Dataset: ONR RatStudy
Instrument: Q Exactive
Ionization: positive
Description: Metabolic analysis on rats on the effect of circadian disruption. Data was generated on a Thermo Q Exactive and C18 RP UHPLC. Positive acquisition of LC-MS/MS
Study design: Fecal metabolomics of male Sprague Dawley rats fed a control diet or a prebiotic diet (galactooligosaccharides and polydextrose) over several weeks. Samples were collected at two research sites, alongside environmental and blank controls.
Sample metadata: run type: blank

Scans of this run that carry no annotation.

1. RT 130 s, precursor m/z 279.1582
<mz>55.935 57.070 84.960 149.023 150.027 183.912 210.898 213.923 228.909 231.933 255.916</mz>
<abundance>218 2030 1120 10000 1008 228 979 2247 547 861 413</abundance>

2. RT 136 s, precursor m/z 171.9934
<mz>72.937 88.953 89.071 89.940 90.903 107.950 109.959 113.964 122.019 125.961 130.966 131.930 132.004 148.977 149.941 149.981 150.014 171.993</mz>
<abundance>301 341 334 916 450 818 1044 481 1566 1078 2661 624 765 10000 1721 305 3555 488</abundance>

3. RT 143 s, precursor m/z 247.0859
<mz>57.070 121.966 123.964 124.087 125.090 131.038 146.981 149.049 164.983 175.064 193.075 198.019 206.916 219.090 223.861 224.927 237.101 247.084</mz>
<abundance>392 437 1069 10000 425 373 740 1595 353 2268 1243 1121 322 4382 468 6504 960 2103</abundance>

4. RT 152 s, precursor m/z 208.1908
<mz>73.065 84.960 102.970 115.964 120.981 121.101 123.974 125.986 143.997 149.060 162.008 184.970 203.939</mz>
<abundance>582 10000 1718 306 515 222 313 2561 4551 1061 447 770 204</abundance>

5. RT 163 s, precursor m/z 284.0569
<mz>57.070 71.086 84.960 89.060 95.086 109.101 121.966 187.005 197.012 208.884 220.906 225.021 232.899 243.031 259.894 261.000 261.042 262.044</mz>
<abundance>330 364 471 441 256 249 232 516 1121 301 366 492 266 1009 242 300 10000 476</abundance>

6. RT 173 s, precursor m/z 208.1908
<mz>73.065 84.960 101.060 102.970 115.964 117.960 120.981 123.974 125.986 143.997 149.060 162.008 167.013 184.969</mz>
<abundance>373 10000 334 1593 349 260 431 231 2319 4111 1050 429 220 687</abundance>

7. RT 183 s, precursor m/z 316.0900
<mz>105.034 148.977 149.060 208.981 222.996 275.063 293.074 294.076 316.090</mz>
<abundance>497 1497 2208 709 583 1272 10000 1603 2356</abundance>

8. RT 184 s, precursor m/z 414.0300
<mz>172.087 204.113 233.993 235.001 236.008 246.110 252.019 277.013 309.040 310.044 312.027 327.051 328.054 373.003 374.006 391.013 392.015 414.029</mz>
<abundance>1174 1204 274 780 340 327 845 364 3203 540 293 5220 923 10000 1544 5732 891 438</abundance>

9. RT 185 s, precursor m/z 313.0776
<mz>92.049 93.053 108.044 109.048 155.069 156.011 156.077 157.015 157.081 158.007 158.082 218.023 219.026 220.018 245.103 246.106 248.901 313.077</mz>
<abundance>2411 1040 4572 2227 639 4900 10000 4116 4587 3478 407 791 848 590 1314 2534 423 7641</abundance>

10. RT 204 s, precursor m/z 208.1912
<mz>73.065 84.960 102.970 115.964 120.981 125.986 143.997 149.060 162.007 184.969</mz>
<abundance>294 10000 1703 303 529 2351 4404 830 474 388</abundance>

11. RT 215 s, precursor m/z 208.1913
<mz>73.065 84.960 102.970 115.964 120.981 123.974 125.986 143.997 149.060 162.007 167.013 184.969</mz>
<abundance>292 10000 1716 308 554 225 2456 4475 726 436 202 237</abundance>

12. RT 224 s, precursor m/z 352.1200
<mz>230.140 270.059 326.670 334.104 352.115</mz>
<abundance>8315 985 680 1194 10000</abundance>

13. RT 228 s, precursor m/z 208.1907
<mz>73.065 84.960 102.970 115.964 117.959 120.981 123.973 125.986 143.997 145.000 149.060 162.008 184.969</mz>
<abundance>406 10000 1790 476 221 500 352 2388 4731 203 1040 403 331</abundance>

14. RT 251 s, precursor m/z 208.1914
<mz>73.065 84.960 102.970 115.964 117.960 120.981 123.974 125.986 143.997 149.060 162.008 184.970</mz>
<abundance>384 10000 1627 388 268 417 338 2400 4375 815 358 230</abundance>

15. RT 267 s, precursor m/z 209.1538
<mz>84.960 102.970 117.959 120.981 123.973 125.986 143.997 149.060 162.008 192.101 209.154</mz>
<abundance>10000 1902 302 632 446 2052 4497 934 353 515 4912</abundance>

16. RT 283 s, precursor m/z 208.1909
<mz>73.065 84.960 102.970 115.964 117.960 120.981 123.974 125.986 143.997 149.060 162.007 184.969</mz>
<abundance>360 10000 1672 579 349 449 400 2352 4473 895 363 203</abundance>

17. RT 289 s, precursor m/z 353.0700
<mz>62.929 81.070 135.982 145.966 163.977 164.980 185.998 204.008 229.003 230.140 248.900 270.059 290.019 311.084 312.040 313.042 330.050 353.066</mz>
<abundance>681 677 1034 1042 8374 270 856 823 716 2051 849 627 711 292 10000 1711 2983 619</abundance>

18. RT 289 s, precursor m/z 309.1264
<mz>59.050 69.070 81.070 83.086 113.963 130.979 263.094 268.099 269.102 286.109 287.113 309.128</mz>
<abundance>256 226 242 245 355 259 303 2756 671 10000 1361 671</abundance>

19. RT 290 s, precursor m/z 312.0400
<mz>57.070 84.960 102.970 148.087 163.977 174.900 189.114 192.911 202.895 210.921 220.906 230.890 238.915 248.900 266.911 266.938 271.918 312.039</mz>
<abundance>317 2666 346 856 639 2014 570 3311 666 1024 2861 1339 1166 10000 5020 316 370 616</abundance>

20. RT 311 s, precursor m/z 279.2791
<mz>57.070 81.070 90.977 95.086 109.101 149.023 150.027 213.923 223.076 224.129 233.134 239.089 279.279</mz>
<abundance>2231 206 255 222 259 10000 668 657 839 700 214 456 7593</abundance>

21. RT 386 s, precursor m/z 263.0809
<mz>121.966 123.964 177.996 196.006 197.010 235.086 239.998 263.081</mz>
<abundance>1407 526 1268 476 377 398 405 10000</abundance>

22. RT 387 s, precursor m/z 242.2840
<mz>57.070 71.086 85.102 114.956 132.967 160.950 176.960 178.960 196.970 201.976 226.080 242.285</mz>
<abundance>593 471 228 4019 2123 898 509 10000 1250 2075 250 1665</abundance>

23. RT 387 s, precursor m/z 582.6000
<mz>57.070 89.060 133.087 247.940 280.264 281.295 282.278 283.283 299.304 300.311 383.842 467.936 520.332 537.533 538.537</mz>
<abundance>248 1036 373 221 432 3201 10000 2064 2103 472 220 260 287 1516 361</abundance>

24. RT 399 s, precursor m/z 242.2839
<mz>57.070 114.956 128.959 132.967 160.949 178.960 196.971 201.976 242.284</mz>
<abundance>462 4014 387 1832 795 10000 936 1782 1520</abundance>

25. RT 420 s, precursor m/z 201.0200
<mz>56.050 114.956 117.960 121.966 132.967 135.982 177.009 178.004 178.938 178.960 178.987 179.006 201.020</mz>
<abundance>264 1213 205 246 786 551 416 10000 409 936 307 680 927</abundance>

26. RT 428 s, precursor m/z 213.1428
<mz>64.016 88.076 89.060 95.085 97.101 127.953 129.048 130.916 145.043 148.927 171.943 189.008 190.004 190.937 190.987 191.024 197.109 213.142</mz>
<abundance>5420 1749 471 422 339 10000 461 538 1567 6865 5840 455 1896 1652 2078 1302 432 5161</abundance>

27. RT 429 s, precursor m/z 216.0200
<mz>64.016 70.065 80.948 107.967 129.952 148.977 150.925 157.027 162.993 173.941 175.097 192.003 192.019 192.937 192.953 193.003 194.018 216.019</mz>
<abundance>1246 522 277 290 2097 1647 1975 304 378 1399 376 664 4302 648 4834 10000 2834 1655</abundance>

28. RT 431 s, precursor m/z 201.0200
<mz>56.050 90.977 114.956 121.966 135.982 176.972 177.009 178.004 178.937 178.960 178.987 179.006 201.019</mz>
<abundance>206 594 410 453 723 229 443 10000 755 396 332 532 965</abundance>

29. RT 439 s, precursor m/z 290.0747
<mz>62.929 103.956 121.966 144.983 162.998 163.018 166.970 202.895 238.896 243.920 265.043 266.890 266.937 267.059 267.919 268.061 271.708 290.073</mz>
<abundance>386 554 8608 464 511 1426 546 510 396 3489 2153 410 1875 10000 508 614 354 1870</abundance>

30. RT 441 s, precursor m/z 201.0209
<mz>90.977 121.966 135.982 177.009 178.004 178.937 178.987 179.006 201.020</mz>
<abundance>1703 458 435 442 10000 1014 473 561 817</abundance>

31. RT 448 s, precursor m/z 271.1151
<mz>64.978 86.015 89.060 90.977 121.966 135.003 162.998 163.878 184.980 224.920 225.109 226.918 230.969 271.115</mz>
<abundance>213 183 227 501 343 4355 1696 206 781 400 302 266 314 10000</abundance>

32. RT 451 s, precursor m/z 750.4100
<mz>57.070 147.116 169.853 216.171 269.097 331.148 333.069 365.416 387.212 446.835 447.150 471.152 613.574 693.350 709.381 710.385</mz>
<abundance>360 484 220 241 230 339 793 223 297 277 278 257 241 1061 10000 4570</abundance>

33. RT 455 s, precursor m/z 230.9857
<mz>83.061 90.977 95.010 121.966 135.003 148.087 150.066 162.998 163.988 164.001 165.962 184.980 188.934 207.000 207.018 208.948 208.967 209.017</mz>
<abundance>431 5396 331 437 385 349 437 10000 465 420 1057 413 342 1815 964 1298 320 948</abundance>

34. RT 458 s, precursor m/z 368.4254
<mz>60.081 64.978 67.018 80.948 90.977 107.967 158.965 162.998 368.425</mz>
<abundance>507 847 165 228 1937 817 352 1591 10000</abundance>

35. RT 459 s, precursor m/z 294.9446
<mz>90.977 153.860 158.964 184.980 189.881 210.898 211.901 212.897 226.952 235.913</mz>
<abundance>10000 399 4124 215 1992 395 223 6245 833 1744</abundance>

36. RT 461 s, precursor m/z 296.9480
<mz>90.977 162.993 164.991 191.024 191.879 193.003 193.023 204.019 212.897 213.902 214.895 216.020 232.907 237.911 272.937 272.947 274.933 275.082</mz>
<abundance>2375 1710 2302 2035 2808 5576 1534 2321 1683 1101 10000 1019 1075 3682 1142 1139 2620 1525</abundance>

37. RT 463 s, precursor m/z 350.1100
<mz>210.009 227.035 228.019 229.014 251.035 268.062 269.065 309.088 310.092</mz>
<abundance>258 834 354 515 213 10000 1252 4363 663</abundance>

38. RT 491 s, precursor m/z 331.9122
<mz>84.960 98.984 149.060 208.883 217.122 218.869 226.878 228.874 244.889 248.901 253.883 258.862 266.873 284.883 286.881 308.900 326.902 331.915</mz>
<abundance>768 2135 10000 850 686 1017 680 811 1052 764 998 665 3447 1118 764 7695 909 721</abundance>

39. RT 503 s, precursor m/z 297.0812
<mz>84.960 91.058 97.065 210.898 216.891 228.912 232.927 234.902 244.886 245.887 246.885 250.937 254.844 256.908 272.879 273.883 281.053 283.030</mz>
<abundance>1902 1047 1142 1160 5737 1432 3997 2006 10000 1403 1422 3684 1107 1091 3945 1387 1787 6694</abundance>
